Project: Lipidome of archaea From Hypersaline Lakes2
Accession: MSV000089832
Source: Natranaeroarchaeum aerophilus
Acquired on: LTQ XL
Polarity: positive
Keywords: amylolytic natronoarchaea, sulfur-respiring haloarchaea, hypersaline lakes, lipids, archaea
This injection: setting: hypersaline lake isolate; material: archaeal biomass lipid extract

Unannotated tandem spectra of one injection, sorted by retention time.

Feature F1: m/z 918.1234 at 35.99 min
{(270.924; 13); (362.949; 38); (455.143; 4); (641.144; 100); (643.135; 97); (671.289; 5); (733.441; 5); (751.299; 10); (808.318; 4); (880.919; 5); (887.366; 20); (888.063; 8); (898.419; 9); (899.454; 9); (900.575; 13); (901.359; 11); (902.448; 8); (916.387; 7)}

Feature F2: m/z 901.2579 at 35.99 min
{(216.917; 1); (230.972; 2); (248.928; 22); (733.312; 2); (867.326; 2); (869.163; 43); (870.341; 12); (881.273; 3); (883.142; 100); (884.197; 25)}

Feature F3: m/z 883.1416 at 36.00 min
{(193.122; 3); (216.795; 6); (230.894; 15); (248.905; 100); (319.264; 7); (337.160; 41); (338.280; 3); (339.148; 4); (357.120; 7); (435.115; 5); (449.212; 8); (529.064; 75); (530.150; 7); (571.070; 3); (585.027; 55); (586.230; 7); (603.062; 28); (653.156; 4)}

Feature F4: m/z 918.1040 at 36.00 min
{(271.015; 21); (362.953; 38); (463.896; 4); (620.777; 5); (641.134; 100); (643.087; 94); (671.362; 13); (751.438; 18); (752.387; 8); (807.300; 9); (808.374; 9); (881.253; 4); (887.258; 17); (888.427; 4); (898.615; 5); (899.433; 6); (900.338; 10); (901.282; 13)}

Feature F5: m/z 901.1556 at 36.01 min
{(231.003; 1); (248.883; 20); (733.328; 2); (867.357; 4); (869.173; 41); (870.351; 2); (881.182; 11); (883.150; 100); (884.235; 5)}

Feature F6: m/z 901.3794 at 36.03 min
{(230.941; 3); (248.955; 24); (733.216; 3); (867.273; 2); (869.213; 44); (870.221; 15); (881.199; 4); (883.141; 100); (884.201; 33)}

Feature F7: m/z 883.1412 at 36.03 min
{(216.871; 5); (230.873; 16); (248.816; 100); (249.878; 5); (319.264; 7); (337.098; 27); (338.232; 6); (339.241; 4); (357.316; 4); (435.143; 6); (449.022; 7); (529.067; 70); (530.121; 7); (571.129; 5); (585.094; 47); (586.179; 10); (603.096; 22); (653.153; 4)}

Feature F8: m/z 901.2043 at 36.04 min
{(230.851; 2); (248.896; 21); (733.241; 3); (867.282; 5); (868.388; 2); (869.180; 43); (870.228; 2); (881.210; 9); (883.152; 100); (884.194; 5)}

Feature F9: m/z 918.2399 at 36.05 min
{(270.759; 9); (362.841; 37); (534.376; 2); (641.110; 100); (643.176; 74); (644.071; 4); (650.497; 2); (671.518; 9); (751.306; 8); (752.399; 4); (807.431; 4); (808.491; 3); (887.286; 13); (888.322; 5); (898.803; 4); (899.631; 4); (900.420; 4); (901.300; 7)}

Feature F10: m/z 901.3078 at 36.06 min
{(230.951; 3); (248.852; 23); (620.999; 1); (733.277; 3); (867.273; 2); (869.235; 44); (870.334; 13); (881.231; 5); (883.195; 100); (884.290; 32)}

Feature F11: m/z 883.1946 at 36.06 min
{(216.918; 8); (230.871; 19); (248.908; 100); (319.242; 9); (337.214; 34); (338.117; 4); (339.195; 3); (357.178; 7); (435.179; 5); (449.169; 7); (529.121; 70); (530.040; 8); (571.180; 4); (585.069; 52); (586.174; 6); (603.167; 35); (604.196; 6); (653.270; 5)}

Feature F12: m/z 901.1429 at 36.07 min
{(230.893; 2); (248.929; 28); (603.065; 2); (733.411; 4); (867.240; 6); (869.140; 46); (870.222; 4); (880.680; 1); (881.304; 13); (882.574; 14); (883.214; 100); (884.322; 9)}
